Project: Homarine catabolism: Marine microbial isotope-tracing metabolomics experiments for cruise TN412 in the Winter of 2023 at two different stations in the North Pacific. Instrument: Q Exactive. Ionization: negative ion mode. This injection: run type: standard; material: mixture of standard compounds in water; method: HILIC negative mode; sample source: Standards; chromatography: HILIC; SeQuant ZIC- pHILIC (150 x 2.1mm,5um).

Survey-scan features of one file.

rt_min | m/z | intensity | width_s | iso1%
11.98 | 203.093 | 4.3e4 | 49 | -
11.98 | 196.062 | 4.3e4 | 13 | -
12.00 | 150.066 | 2.8e5 | 17 | -
12.00 | 189.078 | 1.4e5 | 10 | -
12.00 | 198.078 | 1.1e5 | 17 | -
12.00 | 108.056 | 9.7e4 | 9 | -
12.00 | 152.046 | 7.9e4 | 10 | -
12.00 | 176.082 | 5.2e4 | 9 | -
12.00 | 148.062 | 4.0e4 | 17 | -
12.02 | 125.035 | 1.5e5 | 12 | -
12.02 | 193.997 | 1.2e5 | 13 | -
12.02 | 137.046 | 5.9e4 | 16 | -
12.02 | 117.928 | 5.6e4 | 31 | -
12.02 | 97.003 | 4.7e4 | 10 | -
12.02 | 205.073 | 4.6e4 | 9 | -
12.02 | 61.010 | 4.2e4 | 7 | -
12.02 | 179.057 | 4.1e4 | 10 | -
12.02 | 209.975 | 4.0e4 | 8 | -
12.02 | 173.977 | 3.9e4 | 4 | -
12.03 | 61.002 | 1.5e5 | 7 | -
12.05 | 251.988 | 4.0e4 | 12 | -
12.06 | 233.991 | 4.2e4 | 11 | -
12.08 | 61.027 | 9.1e4 | 12 | -
12.12 | 186.025 | 9.4e4 | 10 | -
12.12 | 212.019 | 4.1e4 | 7 | -
12.14 | 61.017 | 3.3e5 | 7 | -
12.14 | 89.023 | 5.6e4 | 94 | -
12.14 | 117.045 | 3.9e4 | 5 | -
12.16 | 90.009 | 2.5e5 | 6 | -
12.16 | 540.054 | 2.1e5 | 15 | -
12.16 | 211.912 | 5.6e4 | 7 | -
12.17 | 61.017 | 2.5e5 | 7 | -
12.19 | 226.102 | 1.1e5 | 13 | -
12.19 | 210.078 | 9.1e4 | 7 | -
12.19 | 178.061 | 5.9e4 | 22 | -
12.19 | 135.970 | 4.7e4 | 27 | -
12.20 | 158.072 | 5.6e4 | 46 | -
12.23 | 72.008 | 4.7e4 | 53 | -
12.25 | 122.035 | 3.5e5 | 22 | -
12.25 | 89.013 | 1.6e5 | 10 | -
12.25 | 187.062 | 1.3e5 | 34 | -
12.25 | 115.029 | 7.4e4 | 17 | -
12.25 | 184.062 | 6.9e4 | 8 | -
12.25 | 196.062 | 6.8e4 | 19 | -
12.25 | 162.078 | 6.5e4 | 32 | -
12.25 | 147.030 | 6.2e4 | 18 | -
12.25 | 154.061 | 6.2e4 | 18 | -
12.25 | 76.003 | 6.0e4 | 19 | -
12.25 | 265.079 | 5.7e4 | 10 | -
12.25 | 212.132 | 4.9e4 | 59 | -
12.25 | 112.039 | 4.1e4 | 27 | -
12.25 | 94.963 | 3.9e4 | 24 | -
12.26 | 124.051 | 2.1e5 | 37 | -
12.26 | 204.089 | 6.4e4 | 26 | -
12.26 | 148.062 | 6.3e4 | 30 | -
12.26 | 386.036 | 5.3e4 | 8 | -
12.26 | 77.968 | 4.3e4 | 21 | -
12.30 | 134.046 | 6.0e4 | 18 | -
12.31 | 94.040 | 5.4e4 | 18 | -
12.33 | 102.055 | 2.4e5 | 15 | -
12.34 | 203.093 | 5.4e4 | 35 | -
12.34 | 188.094 | 4.7e4 | 33 | -
12.34 | 117.019 | 4.0e4 | 11 | -
12.36 | 157.051 | 3.1e5 | 18 | -
12.36 | 90.009 | 3.0e5 | 12 | -
12.36 | 107.024 | 2.3e5 | 22 | -
12.36 | 186.078 | 2.1e5 | 17 | -
12.36 | 175.062 | 1.9e5 | 22 | -
12.36 | 96.056 | 1.5e5 | 31 | -
12.36 | 116.024 | 1.5e5 | 22 | -
12.36 | 172.062 | 1.5e5 | 18 | -
12.36 | 198.078 | 1.3e5 | 14 | -
12.36 | 133.040 | 1.1e5 | 31 | -
12.36 | 170.045 | 1.1e5 | 13 | -
12.36 | 119.060 | 8.7e4 | 39 | -
12.36 | 201.078 | 8.3e4 | 8 | -
12.36 | 158.046 | 8.2e4 | 16 | -
12.36 | 243.018 | 7.2e4 | 13 | -
12.36 | 138.030 | 6.9e4 | 16 | -
12.36 | 228.089 | 6.8e4 | 22 | -
12.36 | 107.037 | 6.2e4 | 26 | -
12.36 | 191.057 | 5.7e4 | 33 | -
12.36 | 84.044 | 5.1e4 | 30 | -
12.36 | 169.051 | 4.9e4 | 18 | -
12.36 | 199.073 | 4.8e4 | 20 | -
12.36 | 179.057 | 4.7e4 | 18 | -
12.36 | 137.054 | 4.5e4 | 17 | -
12.36 | 122.071 | 4.4e4 | 18 | -
12.36 | 95.060 | 4.3e4 | 21 | -
12.37 | 228.036 | 6.5e4 | 9 | -
12.39 | 128.034 | 3.5e5 | 11 | -
12.39 | 144.066 | 2.0e5 | 9 | -
12.39 | 212.017 | 4.9e4 | 22 | -
12.40 | 61.004 | 5.2e4 | 7 | -
12.42 | 76.987 | 2.1e5 | 4 | -
12.42 | 84.027 | 5.0e4 | 36 | -
12.42 | 193.073 | 4.1e4 | 20 | -
12.43 | 118.040 | 3.0e5 | 18 | -
12.43 | 61.027 | 8.3e4 | 18 | -
12.43 | 151.050 | 5.2e4 | 28 | -
